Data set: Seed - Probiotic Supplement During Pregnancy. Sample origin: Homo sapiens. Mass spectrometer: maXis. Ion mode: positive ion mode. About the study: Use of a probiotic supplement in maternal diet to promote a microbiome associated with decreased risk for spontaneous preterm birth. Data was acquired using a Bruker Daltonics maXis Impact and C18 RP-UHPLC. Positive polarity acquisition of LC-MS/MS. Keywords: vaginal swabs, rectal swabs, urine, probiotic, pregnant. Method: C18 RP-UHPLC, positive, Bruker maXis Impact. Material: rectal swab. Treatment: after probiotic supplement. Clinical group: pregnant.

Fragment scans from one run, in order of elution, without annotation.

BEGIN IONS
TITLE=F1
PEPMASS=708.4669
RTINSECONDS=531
708.466 100
706.149 69
706.485 50
706.820 48
705.460 14
365.143 5
366.146 4
664.940 4
END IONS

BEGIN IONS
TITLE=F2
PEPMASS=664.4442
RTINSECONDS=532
664.443 100
662.475 1
89.062 1
END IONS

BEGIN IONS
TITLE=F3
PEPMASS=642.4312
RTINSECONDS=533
642.431 100
640.330 1
89.061 1
END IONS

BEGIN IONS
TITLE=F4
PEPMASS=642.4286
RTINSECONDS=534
642.428 100
317.177 1
640.323 1
639.322 1
639.448 1
END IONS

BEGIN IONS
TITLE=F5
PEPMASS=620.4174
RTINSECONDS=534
620.415 100
540.011 63
477.994 23
558.022 20
476.000 13
393.975 12
455.992 12
413.981 8
331.957 8
415.977 8
END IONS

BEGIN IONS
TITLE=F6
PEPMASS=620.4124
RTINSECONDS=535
620.412 100
540.008 96
477.991 32
558.018 28
393.971 19
455.989 17
475.995 17
415.975 14
413.980 12
331.955 12
END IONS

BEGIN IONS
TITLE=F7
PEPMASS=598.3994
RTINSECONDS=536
598.398 100
133.087 1
END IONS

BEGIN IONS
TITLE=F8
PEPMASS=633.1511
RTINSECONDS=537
633.151 100
598.900 3
357.071 3
598.396 3
355.068 2
223.065 1
631.456 1
599.406 1
73.049 1
630.462 1
END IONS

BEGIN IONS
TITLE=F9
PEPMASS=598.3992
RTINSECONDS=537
598.399 100
595.410 1
184.892 1
END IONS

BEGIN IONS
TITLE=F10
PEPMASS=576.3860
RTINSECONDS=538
576.385 100
575.421 1
575.400 1
575.896 1
576.301 1
END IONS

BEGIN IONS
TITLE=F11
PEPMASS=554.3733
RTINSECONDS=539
554.372 100
551.392 1
552.400 1
551.632 1
551.323 1
89.061 1
END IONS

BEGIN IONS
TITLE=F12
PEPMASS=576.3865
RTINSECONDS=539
576.386 100
573.416 2
574.413 1
337.109 1
END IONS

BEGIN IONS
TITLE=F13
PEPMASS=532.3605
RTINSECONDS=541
532.360 100
530.364 1
END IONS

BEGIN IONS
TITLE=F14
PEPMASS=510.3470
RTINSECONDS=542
510.347 100
507.366 1
256.266 1
END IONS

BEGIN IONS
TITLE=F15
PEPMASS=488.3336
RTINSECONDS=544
488.332 100
486.369 3
90.979 2
END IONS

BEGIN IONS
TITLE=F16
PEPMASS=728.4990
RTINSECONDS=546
728.499 100
725.831 14
726.167 10
725.496 7
726.496 3
724.972 3
726.839 2
447.286 1
725.987 1
END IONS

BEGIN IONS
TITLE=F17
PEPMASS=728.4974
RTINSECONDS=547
728.498 100
725.494 9
725.829 9
726.165 7
726.499 3
726.825 2
724.964 1
337.101 1
725.158 1
233.119 1
END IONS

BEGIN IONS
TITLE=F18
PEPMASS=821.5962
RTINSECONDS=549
821.597 100
819.497 4
728.483 2
END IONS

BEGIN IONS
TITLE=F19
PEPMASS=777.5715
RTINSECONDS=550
777.571 100
775.523 2
776.017 1
775.590 1
337.104 1
775.971 1
END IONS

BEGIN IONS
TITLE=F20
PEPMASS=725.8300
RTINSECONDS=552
725.829 100
723.393 48
667.323 12
611.275 8
337.102 7
723.526 5
186.127 3
END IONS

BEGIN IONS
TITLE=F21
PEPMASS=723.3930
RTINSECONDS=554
723.400 100
667.335 16
721.493 12
611.273 11
721.539 11
668.335 10
665.361 9
216.927 8
END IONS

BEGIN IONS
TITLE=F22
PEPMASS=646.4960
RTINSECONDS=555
646.496 100
337.112 2
644.474 2
643.481 2
80.950 2
END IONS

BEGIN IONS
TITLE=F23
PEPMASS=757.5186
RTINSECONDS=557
757.519 100
755.567 2
457.319 1
284.812 1
754.551 1
80.947 1
402.728 1
755.947 1
END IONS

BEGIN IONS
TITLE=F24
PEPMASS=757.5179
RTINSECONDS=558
757.519 100
755.568 1
457.313 1
754.567 1
337.102 1
END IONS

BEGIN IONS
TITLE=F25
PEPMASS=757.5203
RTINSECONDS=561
757.518 100
447.292 1
END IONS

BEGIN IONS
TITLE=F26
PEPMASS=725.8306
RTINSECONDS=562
725.828 100
337.107 4
184.891 3
722.513 2
723.494 2
186.126 1
END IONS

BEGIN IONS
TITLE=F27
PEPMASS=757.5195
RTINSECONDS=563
757.519 100
755.552 1
END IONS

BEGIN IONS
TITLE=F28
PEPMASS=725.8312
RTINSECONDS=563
725.829 100
722.526 1
723.548 1
337.097 1
END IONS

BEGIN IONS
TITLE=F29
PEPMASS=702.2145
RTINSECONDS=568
355.072 100
223.064 44
359.031 33
356.071 30
371.102 30
299.063 29
285.013 26
429.089 26
341.022 17
357.072 16
END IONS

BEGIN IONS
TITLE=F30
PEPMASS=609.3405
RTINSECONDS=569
609.340 100
607.325 31
607.453 4
184.893 4
355.079 3
END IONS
